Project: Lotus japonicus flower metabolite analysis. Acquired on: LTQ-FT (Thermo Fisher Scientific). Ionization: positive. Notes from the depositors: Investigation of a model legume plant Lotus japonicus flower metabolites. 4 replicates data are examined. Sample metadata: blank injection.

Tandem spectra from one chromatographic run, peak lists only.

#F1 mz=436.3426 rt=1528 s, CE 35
390.9297 | 1.000
392.0451 | 0.104

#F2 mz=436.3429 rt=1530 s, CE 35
149.1017 | 0.021
390.9576 | 1.000
391.9462 | 0.082

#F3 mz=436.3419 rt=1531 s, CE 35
390.9405 | 1.000
391.9423 | 0.092
416.9436 | 0.025

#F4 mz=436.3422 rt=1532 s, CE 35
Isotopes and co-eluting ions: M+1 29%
149.0517 | 0.022
391.0031 | 1.000
392.1008 | 0.084
416.9439 | 0.022

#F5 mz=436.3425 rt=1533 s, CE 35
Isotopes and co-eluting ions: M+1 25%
149.0503 | 0.020
390.9303 | 1.000
392.0252 | 0.086
416.8952 | 0.022
417.9630 | 0.021

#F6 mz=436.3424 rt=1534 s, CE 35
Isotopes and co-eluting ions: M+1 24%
148.9435 | 0.038
279.0159 | 0.031
390.9182 | 1.000
391.9774 | 0.120

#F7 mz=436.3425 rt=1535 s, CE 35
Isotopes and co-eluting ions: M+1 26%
149.0832 | 0.024
279.0397 | 0.044
390.9662 | 1.000
392.0731 | 0.087
416.9574 | 0.021

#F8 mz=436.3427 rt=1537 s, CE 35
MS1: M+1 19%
148.9916 | 0.034
279.0881 | 0.025
390.9054 | 1.000
391.8928 | 0.085
417.0904 | 0.021

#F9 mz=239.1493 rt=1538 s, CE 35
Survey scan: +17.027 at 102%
89.0268 | 0.236
133.0049 | 0.537
134.1023 | 0.024
151.1102 | 0.042
176.9614 | 0.110
193.0244 | 0.041
195.0928 | 1.000
221.1426 | 0.029

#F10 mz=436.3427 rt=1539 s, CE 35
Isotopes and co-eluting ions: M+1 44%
148.9732 | 0.021
260.7202 | 0.020
391.0027 | 1.000
392.1148 | 0.073
418.0744 | 0.020

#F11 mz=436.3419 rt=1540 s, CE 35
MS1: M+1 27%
149.0186 | 0.024
390.9249 | 1.000
392.0696 | 0.106

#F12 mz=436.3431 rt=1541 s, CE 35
149.0461 | 0.028
390.9427 | 1.000
391.9589 | 0.102
416.9507 | 0.030

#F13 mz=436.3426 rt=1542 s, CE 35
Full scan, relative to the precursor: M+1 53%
149.0933 | 0.028
390.9795 | 1.000
392.0863 | 0.071

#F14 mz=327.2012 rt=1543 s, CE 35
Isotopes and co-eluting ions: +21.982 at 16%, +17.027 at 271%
133.0056 | 0.185
177.0007 | 0.093
221.1615 | 0.043
239.2611 | 0.043
283.1143 | 1.000

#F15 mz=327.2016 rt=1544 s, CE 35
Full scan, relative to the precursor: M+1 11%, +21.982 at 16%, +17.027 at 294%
132.9949 | 0.316
134.0718 | 0.021
177.0773 | 0.126
220.9522 | 0.060
239.0838 | 0.058
283.1409 | 1.000
309.1044 | 0.021

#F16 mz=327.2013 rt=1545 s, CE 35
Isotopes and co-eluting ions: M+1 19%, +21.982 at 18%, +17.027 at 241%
133.1627 | 0.571
134.1671 | 0.021
176.9963 | 0.238
220.9731 | 0.116
239.1089 | 0.117
283.1523 | 1.000
309.0057 | 0.041

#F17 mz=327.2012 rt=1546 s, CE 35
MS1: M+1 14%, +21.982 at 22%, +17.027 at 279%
132.9929 | 0.688
134.1115 | 0.036
177.0324 | 0.279
221.1314 | 0.151
239.1873 | 0.145
265.0453 | 0.024
283.0476 | 1.000
309.1373 | 0.049

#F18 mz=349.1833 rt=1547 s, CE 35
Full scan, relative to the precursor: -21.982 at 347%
181.0097 | 0.035
183.1089 | 0.091
189.2141 | 0.036
209.1461 | 0.046
217.0169 | 0.164
220.2166 | 0.049
235.0237 | 0.122
251.0182 | 0.058
255.2056 | 0.038
258.3223 | 0.043
263.1499 | 0.069
276.7946 | 0.035
282.9664 | 0.067
286.8857 | 0.203
288.1529 | 0.070
293.1588 | 0.049
301.1136 | 0.059
302.1469 | 0.154
303.0580 | 0.959
304.1924 | 0.186
305.1746 | 0.492
306.1825 | 0.073
306.9882 | 0.402
307.8830 | 0.295
308.9434 | 0.042
312.1922 | 0.128
320.9727 | 0.074
322.6876 | 0.122
324.9503 | 0.091
330.1017 | 0.618
331.0005 | 1.000
331.9696 | 0.197
333.2291 | 0.104
333.9080 | 0.036
334.9531 | 0.182
336.7242 | 0.054

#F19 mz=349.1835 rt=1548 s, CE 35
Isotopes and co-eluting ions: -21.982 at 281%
204.8820 | 0.034
224.8072 | 0.027
233.0912 | 0.027
250.9789 | 0.051
254.0810 | 0.022
267.0378 | 0.054
276.9085 | 0.021
287.0777 | 0.077
302.0521 | 0.082
303.1102 | 0.627
305.0134 | 0.351
306.2660 | 0.051
307.0617 | 0.120
308.0772 | 0.163
314.0339 | 0.035
329.0198 | 0.081
330.1830 | 1.000
331.0900 | 0.595
332.1479 | 0.097
333.2338 | 0.025
333.9067 | 0.025
340.9200 | 0.025

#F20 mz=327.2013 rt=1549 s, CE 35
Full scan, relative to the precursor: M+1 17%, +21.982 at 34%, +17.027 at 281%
133.0154 | 0.991
133.9699 | 0.042
177.0110 | 0.385
220.9953 | 0.162
222.0846 | 0.021
239.2027 | 0.190
265.0617 | 0.042
283.1470 | 1.000
284.1674 | 0.023
309.0529 | 0.096
309.9507 | 0.021

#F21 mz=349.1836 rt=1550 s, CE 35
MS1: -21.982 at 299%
136.1389 | 0.020
148.9836 | 0.024
193.0406 | 0.027
203.1900 | 0.028
211.9525 | 0.025
216.9530 | 0.063
218.0860 | 0.059
230.2343 | 0.020
235.1852 | 0.049
251.2281 | 0.032
261.2024 | 0.070
271.2909 | 0.036
280.2219 | 0.035
280.9847 | 0.035
287.3192 | 0.034
288.9824 | 0.050
301.9826 | 0.058
303.0015 | 0.333
303.8276 | 0.037
305.1078 | 0.614
306.3564 | 0.205
307.0102 | 0.156
307.8409 | 0.090
309.0794 | 0.043
313.0148 | 0.032
315.0833 | 0.055
321.3614 | 0.021
325.7142 | 0.029
329.0804 | 0.126
330.1902 | 1.000
331.0461 | 0.488
332.6539 | 0.085
334.8299 | 0.037
341.2080 | 0.061

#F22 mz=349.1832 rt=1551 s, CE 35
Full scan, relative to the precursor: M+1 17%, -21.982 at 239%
177.1296 | 0.062
189.1663 | 0.075
200.9304 | 0.031
203.2418 | 0.041
223.1281 | 0.031
243.0371 | 0.062
257.0194 | 0.037
261.1357 | 0.173
264.0161 | 0.040
275.1747 | 0.061
287.1725 | 0.087
293.0884 | 0.077
300.3762 | 0.024
302.2884 | 0.106
303.0867 | 0.282
303.8262 | 0.101
305.0624 | 0.318
307.0759 | 0.214
313.3230 | 0.099
320.0234 | 0.089
321.6846 | 0.054
324.1551 | 0.083
324.7597 | 0.199
325.8289 | 0.149
327.8985 | 0.066
329.2115 | 0.161
330.2482 | 0.344
331.1672 | 1.000
332.1909 | 0.107
334.9473 | 0.046
339.3052 | 0.125
345.9784 | 0.044

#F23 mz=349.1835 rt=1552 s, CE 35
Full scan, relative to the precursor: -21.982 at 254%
110.8759 | 0.044
136.0362 | 0.028
169.9121 | 0.031
209.2229 | 0.050
216.9904 | 0.075
243.1658 | 0.085
251.0890 | 0.034
260.9882 | 0.050
267.3085 | 0.118
273.0082 | 0.066
274.9229 | 0.078
277.9851 | 0.028
282.8793 | 0.099
286.9953 | 0.157
288.7925 | 0.118
301.9482 | 0.225
303.0113 | 0.657
304.0945 | 0.086
305.2383 | 0.670
307.0466 | 0.521
308.0478 | 0.094
313.0618 | 0.089
320.0505 | 0.059
320.7034 | 0.037
321.3992 | 0.021
323.0027 | 0.025
326.8390 | 0.075
327.6516 | 0.100
330.1628 | 0.573
331.0157 | 1.000
331.9862 | 0.167
332.9803 | 0.074
334.8294 | 0.059
339.8645 | 0.076

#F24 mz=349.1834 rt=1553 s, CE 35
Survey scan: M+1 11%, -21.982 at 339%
132.9967 | 0.046
161.1044 | 0.038
201.2283 | 0.058
202.9331 | 0.054
217.1301 | 0.030
231.9913 | 0.071
244.8267 | 0.040
248.9780 | 0.033
256.9095 | 0.060
263.2629 | 0.073
266.1122 | 0.022
271.0910 | 0.030
273.1249 | 0.043
274.2293 | 0.041
280.8027 | 0.057
283.1780 | 0.080
287.1900 | 0.051
294.2895 | 0.027
297.2317 | 0.027
302.8435 | 1.000
303.8646 | 0.086
305.1831 | 0.716
306.9400 | 0.680
308.0734 | 0.119
308.9144 | 0.042
311.8223 | 0.026
313.2267 | 0.024
319.0695 | 0.055
321.2940 | 0.067
322.8566 | 0.043
324.7808 | 0.152
330.1409 | 0.461
331.0593 | 0.956
332.2240 | 0.109
332.9262 | 0.122
336.0083 | 0.041

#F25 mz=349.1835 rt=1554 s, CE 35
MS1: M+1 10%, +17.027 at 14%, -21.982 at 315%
136.0690 | 0.061
203.0192 | 0.068
217.0607 | 0.050
218.0618 | 0.056
220.1184 | 0.049
224.1243 | 0.089
235.1798 | 0.063
236.0403 | 0.048
246.1389 | 0.061
249.2588 | 0.099
251.3134 | 0.053
253.2036 | 0.049
253.9608 | 0.136
257.0974 | 0.083
261.1464 | 0.186
263.2227 | 0.081
267.0201 | 0.069
272.3410 | 0.092
282.8425 | 0.164
288.9587 | 0.172
302.2882 | 0.429
303.0802 | 0.579
304.1212 | 0.396
305.1783 | 0.994
306.9075 | 0.640
307.9601 | 0.218
308.8102 | 0.274
314.2637 | 0.079
322.9776 | 0.173
325.2242 | 0.085
328.8182 | 0.097
330.1111 | 1.000
331.0317 | 0.905
332.2471 | 0.263
332.9695 | 0.192
334.2563 | 0.052

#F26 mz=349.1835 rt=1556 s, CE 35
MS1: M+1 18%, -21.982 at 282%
139.0267 | 0.127
165.0389 | 0.080
189.1083 | 0.024
199.1248 | 0.142
202.1185 | 0.041
205.0969 | 0.209
207.1277 | 0.070
231.1561 | 0.045
235.1919 | 0.150
236.0904 | 0.138
238.2986 | 0.056
243.1550 | 0.114
249.0757 | 0.085
256.3071 | 0.041
258.8697 | 0.051
261.2641 | 0.131
285.2302 | 0.131
287.9436 | 0.130
288.9153 | 0.194
291.0789 | 0.090
302.0281 | 0.288
303.0990 | 1.000
303.8744 | 0.212
305.1016 | 0.427
306.2657 | 0.116
307.0278 | 0.240
308.0132 | 0.243
313.3708 | 0.066
322.8806 | 0.231
324.6509 | 0.067
331.2893 | 0.915
332.1885 | 0.297
334.8359 | 0.408
338.7217 | 0.333
347.3051 | 0.069

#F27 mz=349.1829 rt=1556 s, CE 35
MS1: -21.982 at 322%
135.9445 | 0.066
149.0088 | 0.031
205.0200 | 0.038
206.9375 | 0.020
217.2773 | 0.036
217.9946 | 0.028
232.1454 | 0.033
232.8992 | 0.074
235.0781 | 0.053
247.0534 | 0.024
248.7838 | 0.079
260.9308 | 0.080
270.0814 | 0.032
270.8587 | 0.024
282.0580 | 0.041
288.7763 | 0.044
291.1957 | 0.091
302.1598 | 0.091
303.0331 | 1.000
304.1454 | 0.060
305.0881 | 0.434
308.0884 | 0.214
308.9931 | 0.092
313.1857 | 0.076
318.7123 | 0.047
330.2516 | 0.400
331.0369 | 0.894
332.1427 | 0.067
332.8274 | 0.166
335.0074 | 0.125
345.9085 | 0.051

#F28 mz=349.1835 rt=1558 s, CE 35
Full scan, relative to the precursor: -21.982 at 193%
135.1774 | 0.045
174.9501 | 0.030
181.1137 | 0.111
201.2065 | 0.091
214.8653 | 0.041
235.0009 | 0.040
249.1605 | 0.053
254.8710 | 0.065
261.1265 | 0.127
273.2113 | 0.059
281.2927 | 0.093
282.2488 | 0.036
282.9477 | 0.033
285.1342 | 0.038
287.2148 | 0.056
288.8965 | 0.047
294.1823 | 0.094
297.0496 | 0.089
300.6958 | 0.037
302.0035 | 0.094
303.1186 | 0.998
304.1749 | 0.205
305.0680 | 0.473
306.0079 | 0.029
307.1744 | 0.463
311.1535 | 0.055
313.2905 | 0.170
320.8696 | 0.078
322.7748 | 0.099
326.0652 | 0.039
329.1704 | 0.045
330.1312 | 0.320
331.3238 | 1.000
332.3257 | 0.172
335.0634 | 0.062
335.7514 | 0.045

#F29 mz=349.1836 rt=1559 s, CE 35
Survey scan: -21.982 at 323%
123.1501 | 0.049
183.1622 | 0.108
205.0508 | 0.040
216.7977 | 0.044
220.2130 | 0.049
231.9253 | 0.041
243.1711 | 0.041
256.9384 | 0.127
259.9701 | 0.102
262.1461 | 0.039
282.8460 | 0.051
285.1393 | 0.066
287.2081 | 0.123
289.0970 | 0.170
290.9134 | 0.051
301.9154 | 0.351
302.9859 | 1.000
303.9058 | 0.068
305.1219 | 0.711
306.0655 | 0.079
306.9897 | 0.623
307.8577 | 0.219
309.0112 | 0.067
312.1719 | 0.061
315.0704 | 0.048
319.3633 | 0.073
321.8726 | 0.084
322.9106 | 0.175
325.3095 | 0.174
329.2346 | 0.219
330.1567 | 0.234
331.0455 | 0.816
332.0145 | 0.261
333.1336 | 0.149
335.1313 | 0.067
344.0520 | 0.040

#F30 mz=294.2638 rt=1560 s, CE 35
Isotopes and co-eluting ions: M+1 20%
173.1562 | 0.023
248.9954 | 1.000
250.0458 | 0.152

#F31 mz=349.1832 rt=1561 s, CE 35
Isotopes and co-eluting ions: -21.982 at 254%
183.1909 | 0.061
200.8323 | 0.040
217.0742 | 0.058
218.0957 | 0.032
218.9485 | 0.032
220.2653 | 0.047
223.2251 | 0.034
240.8878 | 0.030
258.9853 | 0.055
269.1594 | 0.039
271.1415 | 0.079
274.8843 | 0.178
278.2933 | 0.103
282.7875 | 0.081
285.0616 | 0.059
286.8172 | 0.090
289.0541 | 0.042
290.8905 | 0.036
301.8695 | 0.045
303.0233 | 1.000
304.0373 | 0.186
305.1665 | 0.569
306.7836 | 0.304
308.0886 | 0.292
309.0593 | 0.182
313.2391 | 0.099
318.9413 | 0.040
321.1646 | 0.096
322.9415 | 0.112
330.0154 | 0.244
331.0312 | 0.768
332.1029 | 0.178
333.2198 | 0.038
335.0772 | 0.047
339.1316 | 0.049
340.7786 | 0.056

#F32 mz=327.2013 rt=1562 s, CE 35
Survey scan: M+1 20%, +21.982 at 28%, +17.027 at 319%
133.0164 | 0.427
134.1024 | 0.023
176.9770 | 0.215
178.0466 | 0.023
221.0438 | 0.088
239.2209 | 0.080
265.1549 | 0.023
283.1024 | 1.000
309.1895 | 0.033

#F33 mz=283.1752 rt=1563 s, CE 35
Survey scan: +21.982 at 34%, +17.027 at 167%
89.0605 | 0.063
132.9908 | 0.110
177.0439 | 0.095
195.1443 | 0.027
239.1151 | 1.000

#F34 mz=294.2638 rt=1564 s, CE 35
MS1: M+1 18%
173.0865 | 0.025
248.9991 | 1.000
249.9882 | 0.144

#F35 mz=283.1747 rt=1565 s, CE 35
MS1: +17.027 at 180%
89.0070 | 0.057
133.0545 | 0.104
177.1488 | 0.069
239.0506 | 1.000

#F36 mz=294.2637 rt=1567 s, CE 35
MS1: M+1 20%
172.9655 | 0.021
249.0463 | 1.000
250.0860 | 0.146

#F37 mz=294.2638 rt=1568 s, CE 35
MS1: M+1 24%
173.0912 | 0.025
249.0350 | 1.000
250.1534 | 0.136

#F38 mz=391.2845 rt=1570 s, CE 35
148.9789 | 1.000
150.0199 | 0.069
166.9583 | 0.275
278.9352 | 0.317
279.9832 | 0.035
345.0642 | 0.029
350.9699 | 0.025
354.8710 | 0.020
370.9290 | 0.022

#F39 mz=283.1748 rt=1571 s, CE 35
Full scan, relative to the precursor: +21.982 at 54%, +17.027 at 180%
88.9677 | 0.041
133.0839 | 0.091
177.0913 | 0.086
195.1133 | 0.020
239.1131 | 1.000

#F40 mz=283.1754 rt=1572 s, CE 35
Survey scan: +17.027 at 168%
89.0975 | 0.057
133.0054 | 0.105
176.9803 | 0.071
239.1371 | 1.000
